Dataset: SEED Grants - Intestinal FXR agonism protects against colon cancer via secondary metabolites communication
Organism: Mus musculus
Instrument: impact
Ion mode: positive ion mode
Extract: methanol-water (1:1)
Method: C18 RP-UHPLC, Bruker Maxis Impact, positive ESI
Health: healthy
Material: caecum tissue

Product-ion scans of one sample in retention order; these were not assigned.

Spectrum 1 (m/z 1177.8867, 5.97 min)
mzs = np.array([357.2784, 358.2817, 375.2887, 785.5924, 339.2682, 786.5961, 376.2921, 359.2851, 767.5822, 393.2996, 340.2712, 787.5994, 768.5865, 243.2101])
intensities = np.array([100, 26, 16, 11, 6, 6, 4, 3, 2, 2, 1, 1, 1, 1])

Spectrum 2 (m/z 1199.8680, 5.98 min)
mzs = np.array([415.2815, 433.2924, 416.2851, 807.5746, 413.2662, 808.5788, 434.2946, 414.2708, 417.2882, 809.5795])
intensities = np.array([100, 26, 25, 17, 12, 8, 6, 3, 3, 3])

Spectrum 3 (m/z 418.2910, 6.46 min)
mzs = np.array([400.2847, 401.2825, 93.0657, 137.0470, 343.1339, 334.1961, 120.0785, 121.1030, 189.0084, 115.0860, 197.0777, 201.1568, 183.1017, 362.0538, 308.0092, 383.2968, 416.2878, 193.0026, 415.2824, 164.1065, 249.1167, 385.2229, 97.0991, 299.2238, 147.1155, 108.0429, 125.0683, 328.2281, 332.2987, 344.1285, 161.1300, 131.0837, 311.0475, 123.1161, 253.1923, 196.9743])
intensities = np.array([100, 32, 12, 12, 9, 9, 8, 8, 8, 7, 7, 7, 7, 7, 7, 7, 7, 6, 6, 6, 6, 6, 6, 6, 6, 6, 6, 6, 6, 6, 6, 6, 6, 5, 5, 5])

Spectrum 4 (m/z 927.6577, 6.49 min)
mzs = np.array([353.1984, 335.1880, 595.4018, 613.4128, 354.2022, 371.2086, 317.1768, 631.4238, 336.1919, 596.4052, 614.4144, 632.4256, 597.4094, 372.2120, 318.1815, 355.2041, 615.4159, 337.1888, 633.4271, 357.1931])
intensities = np.array([100, 73, 47, 20, 19, 19, 17, 16, 16, 16, 8, 7, 4, 3, 3, 3, 2, 1, 1, 1])

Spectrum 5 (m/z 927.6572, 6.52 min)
mzs = np.array([353.1985, 335.1881, 595.4014, 354.2018, 613.4114, 371.2088, 317.1780, 596.4038, 631.4235, 336.1915, 614.4153, 632.4238, 372.2138, 355.2012, 597.4059, 318.1830, 337.1924, 615.4179, 633.4277])
intensities = np.array([100, 66, 36, 19, 18, 17, 15, 13, 13, 9, 7, 6, 3, 3, 3, 3, 1, 1, 1])

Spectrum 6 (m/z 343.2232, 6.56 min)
mzs = np.array([283.2634, 120.0799, 326.2447, 303.2320, 175.1449, 192.0994, 133.0982, 146.0964, 117.0699, 298.2492, 132.0800, 173.1318, 105.0335, 143.0832, 229.1613, 149.0480, 176.1264, 309.1798, 157.0998, 137.9657, 205.1116, 133.0607, 109.0984, 120.0099, 219.1317, 216.1399, 277.1547, 193.1309, 178.1588, 187.1113, 288.1884, 167.0173, 163.0752, 203.1739, 256.1584, 234.1517])
intensities = np.array([100, 62, 52, 49, 47, 44, 34, 33, 32, 31, 28, 28, 26, 25, 24, 23, 22, 21, 21, 20, 20, 20, 17, 17, 16, 16, 16, 16, 15, 15, 15, 14, 14, 14, 14, 13])

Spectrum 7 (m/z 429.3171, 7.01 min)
mzs = np.array([429.3163, 115.0367, 149.0953, 120.0795, 95.0843, 410.2036, 167.0870, 427.3477, 337.2691, 324.3256, 327.2166, 174.1439, 145.1037, 187.1487, 173.0479, 413.2301, 117.0673, 371.1989, 170.1014, 200.1593, 311.2371, 171.1152, 279.2764, 325.3177, 166.0849, 263.2430, 210.1240, 175.1447, 83.0938, 166.1576, 185.0976, 201.0142, 121.0808, 301.0871, 120.1067, 126.0242])
intensities = np.array([100, 14, 13, 6, 3, 3, 3, 3, 3, 3, 3, 2, 2, 2, 2, 2, 2, 2, 2, 2, 2, 2, 2, 2, 2, 2, 2, 2, 2, 2, 2, 2, 2, 2, 2, 2])

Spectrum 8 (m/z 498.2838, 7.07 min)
mzs = np.array([211.1327, 197.1171, 498.2833, 212.1364, 210.1264, 198.1209, 196.1106, 483.2610, 213.1398])
intensities = np.array([100, 48, 33, 15, 8, 7, 5, 2, 1])

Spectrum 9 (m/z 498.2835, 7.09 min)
mzs = np.array([211.1326, 197.1171, 498.2833, 212.1365, 210.1266, 196.1108, 198.1202, 483.2589, 225.1480])
intensities = np.array([100, 54, 27, 16, 13, 9, 7, 2, 1])

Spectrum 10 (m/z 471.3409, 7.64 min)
mzs = np.array([471.3395, 321.2746, 322.2804, 151.0743, 152.0781, 323.2802, 183.1014, 337.2838, 355.0645, 159.9734, 230.0443, 211.9769, 172.0422, 469.3461, 289.0651, 409.7820, 213.0851, 190.0560, 232.0601, 167.0346, 155.0086, 173.0278, 182.0997, 251.0095, 207.0940, 240.2703, 212.0547, 245.0943, 191.0057, 239.9832, 146.0596, 162.0474, 177.1678, 207.0655, 202.1300, 187.9955])
intensities = np.array([100, 31, 9, 7, 3, 3, 3, 2, 2, 2, 2, 1, 1, 1, 1, 1, 1, 1, 1, 1, 1, 1, 1, 1, 1, 1, 1, 1, 1, 1, 1, 1, 1, 1, 1, 1])

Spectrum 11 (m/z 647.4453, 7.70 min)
mzs = np.array([247.1289, 175.1074, 195.0985, 234.1203, 353.2351, 317.2086, 475.3407, 351.2051, 335.2531, 647.4525, 175.1395, 548.3536, 150.0660, 547.3588, 275.1977, 356.0008, 118.0845, 196.1050, 185.1167, 336.2570, 445.2823, 190.1229, 145.0996, 335.2156, 201.1391, 248.1292, 158.0763, 614.1106, 209.1083, 251.1196, 369.2042, 98.9828, 279.2312, 338.2666, 140.9794, 236.2000])
intensities = np.array([100, 27, 26, 26, 20, 16, 16, 15, 14, 12, 11, 11, 10, 10, 10, 10, 9, 9, 8, 8, 8, 8, 8, 8, 7, 7, 7, 7, 7, 7, 7, 6, 6, 6, 6, 6])

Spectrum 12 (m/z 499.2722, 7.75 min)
mzs = np.array([211.1326, 197.1166, 210.1246, 212.1361, 482.2484, 497.3185, 196.1074, 483.2631, 149.1359, 369.1780, 362.7013, 481.2392, 199.0703, 283.1609, 496.2580, 181.1042, 205.1102, 387.2861, 210.9922, 222.0911, 365.1714, 345.1804, 484.2610, 244.0509, 479.3187, 87.0550, 132.0994, 306.2630, 319.2347, 217.0685, 239.1100, 144.0582, 198.1176, 336.8859, 339.1609, 187.0048])
intensities = np.array([100, 45, 17, 15, 14, 5, 5, 4, 4, 3, 3, 3, 3, 3, 3, 3, 3, 3, 3, 3, 3, 3, 2, 2, 2, 2, 2, 2, 2, 2, 2, 2, 2, 2, 2, 2])

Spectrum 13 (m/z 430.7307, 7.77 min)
mzs = np.array([211.1320, 235.0959, 212.1361, 236.0995, 210.1253, 345.1675, 234.0896, 237.1113, 380.1473, 197.1177, 207.1006, 264.1556, 213.1371, 381.1487, 195.1026, 196.1078, 267.1181, 346.1725, 317.1740, 377.1924, 412.1693])
intensities = np.array([100, 44, 16, 10, 9, 5, 5, 3, 3, 3, 2, 2, 2, 1, 1, 1, 1, 1, 1, 1, 1])

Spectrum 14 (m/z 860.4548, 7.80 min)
mzs = np.array([211.1321, 212.1354, 210.1251, 587.3211, 860.4507, 588.3250, 586.3188, 213.1397])
intensities = np.array([100, 15, 10, 7, 3, 2, 1, 1])

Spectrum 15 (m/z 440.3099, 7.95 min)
mzs = np.array([337.2016, 440.3063, 319.1898, 338.2141, 438.2932, 355.2062, 168.0215, 149.1312, 356.2216, 153.9907, 135.0796, 191.1790, 121.1003, 166.0103, 204.0283, 258.1063, 185.0480, 235.8837, 196.8776, 95.0840, 142.9793, 207.1064, 143.9790, 160.9901, 320.1010, 158.1469, 209.0053, 325.9833, 133.1019, 218.0920, 320.1988, 320.9646, 161.9904, 160.1160, 167.0861, 93.0694])
intensities = np.array([100, 57, 42, 21, 21, 20, 12, 11, 11, 11, 10, 10, 10, 10, 10, 9, 9, 9, 8, 8, 8, 8, 8, 8, 8, 8, 8, 8, 8, 8, 8, 8, 7, 7, 7, 7])

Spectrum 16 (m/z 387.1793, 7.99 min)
mzs = np.array([189.0036, 174.9883, 140.9843, 166.9998, 190.9971, 170.9931, 154.9995, 185.0074, 209.0102, 197.0072, 177.0195, 385.1835, 215.0212, 163.0053, 130.9986, 199.0227, 146.9953, 153.9896, 203.0303, 217.0169, 161.0098, 142.9992, 176.9783, 201.0067, 172.9885, 186.9904, 175.9910, 149.0075, 223.0257, 229.0445, 142.9760, 241.0475, 157.0160, 153.0207, 189.9801, 178.9840])
intensities = np.array([100, 86, 80, 73, 59, 48, 45, 37, 37, 34, 31, 29, 29, 27, 26, 26, 26, 25, 24, 24, 23, 21, 18, 18, 18, 17, 17, 16, 16, 16, 16, 16, 16, 16, 15, 15])

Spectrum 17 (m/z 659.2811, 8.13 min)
mzs = np.array([659.2816, 657.4635, 351.2229, 656.4736, 377.2190, 159.9641, 352.2222, 249.0465, 107.0873, 177.1371, 159.0462, 643.3875, 245.0642, 361.1771, 191.1086, 185.0059, 338.0314, 140.0315, 239.0999, 257.1700, 423.2649, 279.2080, 266.1891, 298.9104, 439.2034, 181.0134, 233.0874, 364.0742, 367.2291, 247.1586, 391.1588, 191.0358, 290.0677, 363.1917, 382.1653, 171.1019])
intensities = np.array([100, 16, 13, 8, 4, 4, 4, 4, 4, 3, 3, 3, 3, 3, 3, 3, 3, 3, 3, 3, 3, 3, 3, 3, 3, 3, 3, 3, 3, 3, 3, 3, 3, 3, 3, 3])

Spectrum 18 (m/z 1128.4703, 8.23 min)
mzs = np.array([1128.4666, 155.0690, 367.1367, 169.0820, 467.1860, 453.1697, 241.1035, 281.0952, 539.2021, 571.2231, 557.2207, 811.3296, 725.2910, 1049.9236, 625.2436, 471.1787, 485.1988, 915.3782, 184.0746, 553.2177, 743.3027, 255.1214, 360.1785, 905.3915, 540.2018, 657.2711, 1083.4410, 1026.9249, 399.1548, 468.1887, 640.2514, 639.2260, 854.3596, 201.1140, 639.2747, 455.1679])
intensities = np.array([100, 37, 17, 17, 15, 12, 10, 10, 8, 8, 7, 7, 7, 7, 7, 6, 6, 6, 6, 5, 5, 5, 5, 5, 5, 5, 5, 5, 5, 5, 4, 4, 4, 4, 4, 4])

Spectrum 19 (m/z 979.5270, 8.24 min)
mzs = np.array([211.1320, 706.3839, 210.1240, 707.3879, 519.2542, 212.1337, 977.9191, 977.4396, 704.3821, 520.2659, 705.3853, 331.0819, 553.2201, 467.3461, 738.4734, 155.0670, 205.0339, 977.5049, 251.1162, 977.6232, 485.3126, 531.3738, 568.5551, 132.0810, 137.1298, 686.3535, 476.2628, 527.4008, 636.5690, 620.2415, 278.0791, 662.2380, 296.2305, 703.3566, 353.2244, 712.4159])
intensities = np.array([100, 39, 27, 19, 17, 17, 13, 12, 8, 6, 6, 5, 5, 5, 5, 5, 5, 5, 5, 5, 5, 4, 4, 4, 4, 4, 4, 4, 4, 4, 4, 4, 4, 4, 4, 4])

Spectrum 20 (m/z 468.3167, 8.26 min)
mzs = np.array([468.3170, 319.2573, 172.0478, 213.0862, 173.0531, 320.2625, 187.0357, 214.0917, 183.1040, 191.0646, 453.2935, 190.0602, 151.0764, 246.0845, 153.9921, 231.1000, 249.1810, 197.1127, 318.2538, 361.2422, 206.1207, 368.2622, 107.0526, 277.2444, 95.0834, 231.8826, 199.1084, 417.7491, 183.9953, 86.0979, 382.2860, 147.1122, 211.1280, 354.9763, 205.0479, 353.1581])
intensities = np.array([100, 30, 6, 5, 5, 5, 4, 2, 1, 1, 1, 1, 1, 1, 1, 1, 1, 1, 1, 1, 1, 1, 1, 1, 1, 1, 1, 1, 1, 1, 1, 1, 1, 1, 1, 1])

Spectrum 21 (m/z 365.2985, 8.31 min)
mzs = np.array([365.2993, 130.9965, 132.9955, 189.0109, 95.0842, 169.0119, 142.9828, 170.9787, 363.2810, 153.0364, 186.0010, 180.9627, 194.0193, 149.0123, 256.0276, 276.1165, 207.0327, 240.0912, 188.9780, 135.1120, 187.0063, 116.9815, 185.0081, 194.0462, 195.0483, 250.0440, 196.0607, 217.0158, 279.0679, 265.0642, 303.8423])
intensities = np.array([100, 12, 10, 9, 8, 8, 8, 8, 8, 7, 7, 7, 7, 6, 6, 6, 6, 6, 6, 6, 6, 6, 6, 6, 6, 6, 5, 5, 5, 5, 5])

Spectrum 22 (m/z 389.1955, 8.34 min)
mzs = np.array([174.9882, 140.9833, 189.0044, 161.0090, 170.9930, 199.0249, 181.0145, 166.9992, 209.0073, 151.0045, 207.0270, 201.0053, 156.9789, 205.0161, 184.9872, 153.9901, 190.9970, 157.0134, 169.0137, 136.9858, 239.0550, 130.9987, 191.0330, 215.0183, 135.1153, 197.0144, 217.0184, 178.9938, 163.0032, 153.0210, 137.1302, 203.0198, 148.9901, 186.9876, 193.0533, 192.9993])
intensities = np.array([100, 71, 53, 44, 43, 32, 32, 31, 30, 28, 27, 26, 25, 25, 23, 23, 22, 21, 21, 21, 21, 19, 17, 17, 17, 17, 16, 16, 16, 15, 15, 15, 15, 14, 14, 14])

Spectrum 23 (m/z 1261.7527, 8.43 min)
mzs = np.array([366.1354, 204.0856, 186.0741, 367.1399, 126.0564, 205.0875, 572.5238, 144.0629, 138.0547, 554.5056, 300.2810, 168.0638, 368.1513, 573.5203, 1096.7529, 145.0714, 574.5236, 144.0967, 622.1814, 338.1008, 369.1573, 536.5012, 769.6099, 937.3242, 360.1874, 571.4712, 98.0601, 281.1609, 394.1697, 661.5797, 1259.3062, 922.9753, 235.0259, 707.3369, 421.1808, 812.3092])
intensities = np.array([100, 59, 26, 9, 6, 5, 5, 4, 4, 4, 3, 3, 2, 2, 2, 2, 2, 2, 2, 2, 2, 2, 1, 1, 1, 1, 1, 1, 1, 1, 1, 1, 1, 1, 1, 1])

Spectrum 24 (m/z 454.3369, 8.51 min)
mzs = np.array([454.3376, 151.0730, 306.2791, 305.2777, 172.0517, 190.0638, 191.0653, 187.0367, 163.0041, 213.0859, 215.0967, 133.9724, 211.8693, 281.1910, 439.3266, 195.0632, 189.1750, 149.1308, 192.9872, 149.9926, 280.9329, 123.0388, 272.1169, 398.8252, 120.1549, 135.0763, 144.9536, 217.1845, 305.3723, 173.9767, 381.3192, 238.2103, 166.9958, 217.0395, 437.3248, 153.0809])
intensities = np.array([100, 25, 12, 10, 9, 7, 6, 5, 5, 5, 4, 4, 4, 4, 4, 4, 4, 4, 4, 3, 3, 3, 3, 3, 3, 3, 3, 3, 3, 3, 3, 3, 3, 3, 3, 3])

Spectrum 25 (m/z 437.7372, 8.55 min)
mzs = np.array([211.1316, 235.0941, 212.1349, 210.1264, 272.0566, 243.0464, 345.1672, 201.1297, 169.0219, 317.8520, 213.1405, 380.1349, 130.0710, 236.1014, 354.2473, 251.9128, 158.9680, 177.8995, 267.1268, 136.0819, 95.0852, 185.0841, 203.1344, 417.3530])
intensities = np.array([100, 59, 12, 11, 8, 7, 6, 6, 6, 6, 6, 6, 6, 5, 5, 5, 5, 5, 5, 5, 5, 4, 4, 4])

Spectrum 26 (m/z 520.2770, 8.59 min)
mzs = np.array([211.1323, 212.1338, 350.3729, 210.1272, 368.3835, 163.1459, 212.1715, 197.1166, 155.0130, 448.3401, 213.1423, 504.3692, 195.1100, 175.0307, 156.0479, 121.0648, 468.3843, 269.0797, 363.9995, 201.1292, 117.9625, 351.3754, 285.2578, 387.7197, 518.3688, 347.9706, 97.0969, 351.4034, 517.3691, 223.0554, 231.1303, 275.1979, 123.1209, 279.8315, 356.7816, 356.9363])
intensities = np.array([100, 15, 11, 11, 4, 2, 2, 2, 2, 2, 2, 2, 1, 1, 1, 1, 1, 1, 1, 1, 1, 1, 1, 1, 1, 1, 1, 1, 1, 1, 1, 1, 1, 1, 1, 1])

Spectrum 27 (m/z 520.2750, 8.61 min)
mzs = np.array([211.1314, 212.1359, 210.1254, 350.3800, 368.3815])
intensities = np.array([100, 16, 11, 3, 1])

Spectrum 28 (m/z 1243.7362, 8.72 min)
mzs = np.array([366.1354, 204.0839, 186.0748, 367.1376, 205.0884, 536.4984, 138.0536, 518.4924, 168.0638, 144.0646, 187.0772, 126.0537, 222.0923, 860.6061, 1226.7378, 537.5004, 861.6220, 264.2632, 368.1395, 1225.7526, 538.5021])
intensities = np.array([100, 61, 28, 14, 7, 7, 6, 4, 4, 3, 3, 2, 2, 2, 2, 2, 2, 2, 2, 2, 1])

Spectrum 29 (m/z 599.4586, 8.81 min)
mzs = np.array([599.4618, 597.4454, 581.4481, 213.1551, 303.2206, 97.1041, 189.1267, 319.2307, 596.4424, 255.1678, 365.3115, 184.1014, 144.0851, 579.4324, 308.3289, 355.3339, 356.2586, 318.2132, 386.3423, 117.0715, 123.0759, 261.1353, 280.2404, 582.4449, 583.4706, 201.1625, 151.1079, 490.4087, 298.9215, 326.1896, 193.0797, 368.2235, 387.3242, 580.4354, 316.2117, 336.9999])
intensities = np.array([100, 76, 15, 13, 11, 9, 9, 9, 9, 8, 8, 7, 7, 7, 7, 7, 7, 7, 7, 6, 6, 6, 6, 6, 6, 6, 6, 6, 6, 6, 6, 6, 6, 6, 6, 6])

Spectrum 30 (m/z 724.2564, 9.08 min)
mzs = np.array([683.2264, 685.2254, 684.2328, 686.2301, 101.0711, 667.1954, 627.1843, 669.1879, 687.2211, 701.2361, 109.0988, 668.1858, 628.1729, 329.1749, 415.1067, 549.2279, 162.9038, 211.1315, 674.4450, 237.1604, 89.0567, 684.1658, 166.0559, 439.0999, 184.8849, 314.2755, 361.9708, 117.9613, 185.0134, 399.0647, 628.2943, 279.1289, 103.9518])
intensities = np.array([100, 50, 33, 10, 5, 4, 3, 3, 3, 2, 2, 2, 1, 1, 1, 1, 1, 1, 1, 1, 1, 1, 1, 1, 1, 1, 1, 1, 1, 1, 1, 1, 1])

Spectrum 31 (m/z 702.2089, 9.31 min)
mzs = np.array([355.0660, 299.0585, 223.0615, 359.0249, 356.0661, 225.0415, 184.0701, 285.0031, 300.0606, 167.0532, 373.0776, 360.0257, 357.0648, 429.0905, 371.0949, 303.0169, 341.0154, 301.0548, 281.0505, 430.0894, 224.0663, 266.9993, 361.0241, 239.0907, 297.0800, 375.0746, 287.0099, 268.9978, 268.9739, 445.1123, 282.0614, 267.9946, 422.0529, 283.0307, 134.0197, 226.0465])
intensities = np.array([100, 78, 53, 44, 37, 30, 28, 26, 25, 25, 22, 20, 20, 19, 17, 17, 15, 12, 12, 11, 11, 10, 10, 7, 7, 6, 6, 6, 6, 6, 6, 5, 5, 5, 5, 5])

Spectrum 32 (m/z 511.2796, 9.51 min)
mzs = np.array([142.9371, 131.0824, 142.9621, 230.0482, 297.7928, 229.1959, 227.1171, 140.0702, 144.9309, 212.9653, 272.1579, 305.2482, 390.3120, 235.1030, 457.4271, 471.1150, 246.8342, 353.2458])
intensities = np.array([100, 7, 6, 6, 6, 5, 5, 5, 5, 5, 5, 5, 4, 4, 4, 4, 4, 4])

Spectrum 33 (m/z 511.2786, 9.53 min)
mzs = np.array([142.9379, 160.9474, 111.1239, 120.0781, 369.3504, 405.7484, 168.9226, 255.1741, 282.2847, 509.5765, 211.1315, 244.1132, 133.1043, 218.1081, 247.1661, 455.3080, 201.0971, 213.1205, 148.1194, 427.3549, 273.7889])
intensities = np.array([100, 9, 6, 6, 5, 5, 5, 4, 4, 4, 4, 4, 4, 4, 4, 4, 4, 4, 4, 4, 3])

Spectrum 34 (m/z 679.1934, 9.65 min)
mzs = np.array([142.9371, 264.8374, 215.1747, 144.9310, 161.1332, 511.2795, 137.1359, 160.9679, 285.8029, 277.2095, 369.3466, 261.2515, 384.9352, 163.1081, 164.9185, 213.9109, 284.8078, 634.0522, 495.2504, 230.0052, 160.9448, 185.9602])
intensities = np.array([100, 14, 10, 10, 9, 9, 8, 8, 7, 6, 6, 6, 6, 6, 6, 6, 6, 6, 6, 6, 5, 5])

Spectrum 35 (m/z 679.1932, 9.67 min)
mzs = np.array([142.9374, 264.8459, 358.2788, 147.1189, 144.9318, 426.3421, 511.2709, 219.1741, 326.3092, 160.9479, 370.3492, 149.1343, 677.4725, 579.4191, 215.0669, 217.1724, 621.3980, 369.3526, 582.4534, 266.8408, 341.1924, 114.0636, 618.5526, 676.5495, 307.0995, 164.9206, 452.0456, 120.0790])
intensities = np.array([100, 25, 11, 7, 7, 7, 7, 6, 6, 6, 6, 6, 6, 6, 6, 5, 5, 5, 5, 5, 5, 5, 5, 5, 5, 5, 5, 5])

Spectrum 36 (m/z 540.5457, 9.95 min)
mzs = np.array([540.5466, 300.2826, 80.9459, 299.2380, 538.5371, 156.9552, 262.2669, 287.2073, 298.9919, 310.3085, 205.1902, 354.1067, 284.8082, 313.0219, 323.1179, 121.1015, 184.8986, 372.2089, 142.9590, 228.0883, 253.0785, 500.2694])
intensities = np.array([100, 8, 7, 7, 6, 6, 6, 6, 6, 6, 5, 5, 5, 5, 5, 5, 5, 5, 5, 5, 5, 5])

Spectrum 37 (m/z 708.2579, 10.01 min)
mzs = np.array([667.2337, 669.2314, 668.2348, 670.2287, 651.2035, 685.2493, 653.2063, 667.7305, 652.2119, 671.2216, 668.7394, 708.2662, 687.2416, 433.1179, 672.2119, 317.0411, 333.0634, 611.1682, 686.2491, 415.1129, 319.0254, 299.0255, 335.0639, 434.1285, 478.1606, 654.1901, 184.8852, 533.2159, 595.1282, 685.4627, 316.0504, 590.2936, 667.1697, 171.0410, 435.1135, 405.0309])
intensities = np.array([100, 70, 38, 13, 12, 8, 8, 6, 6, 5, 5, 5, 4, 4, 4, 3, 3, 3, 3, 3, 3, 2, 2, 2, 2, 2, 2, 2, 2, 2, 2, 2, 2, 1, 1, 1])

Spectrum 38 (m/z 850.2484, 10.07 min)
mzs = np.array([355.0667, 299.0601, 359.0240, 356.0683, 223.0632, 371.0983, 429.0869, 373.0820, 281.0530, 357.0618, 360.0267, 285.0128, 301.0590, 303.0148, 167.0547, 445.1152, 361.0256, 341.0147, 372.0981, 300.0609, 447.1116, 225.0376, 415.0337, 358.0698, 374.0769, 431.0886, 430.0838, 286.0071, 297.0783, 226.0468, 149.0428, 299.1142, 268.9790, 375.0826, 446.1218, 239.0933])
intensities = np.array([100, 41, 39, 33, 32, 27, 27, 24, 17, 16, 15, 12, 10, 10, 10, 9, 9, 9, 8, 8, 6, 6, 5, 5, 4, 4, 4, 4, 4, 4, 4, 4, 3, 3, 3, 3])

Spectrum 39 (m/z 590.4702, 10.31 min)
mzs = np.array([590.4700, 348.2476, 349.2659, 588.4709, 315.9868, 255.1139, 216.1797, 144.0404, 282.2736, 587.5526, 135.0577, 148.1106, 323.1932, 349.3506, 198.8586, 310.3003, 440.3617, 385.2560])
intensities = np.array([100, 18, 9, 8, 7, 6, 6, 6, 5, 5, 5, 5, 5, 5, 5, 5, 5, 5])

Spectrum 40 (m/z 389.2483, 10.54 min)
mzs = np.array([389.2480, 387.2303, 371.2126, 126.0874, 121.0995, 241.0769, 387.3669, 204.9669, 252.0910, 165.1248])
intensities = np.array([100, 21, 6, 6, 6, 5, 5, 5, 5, 5])
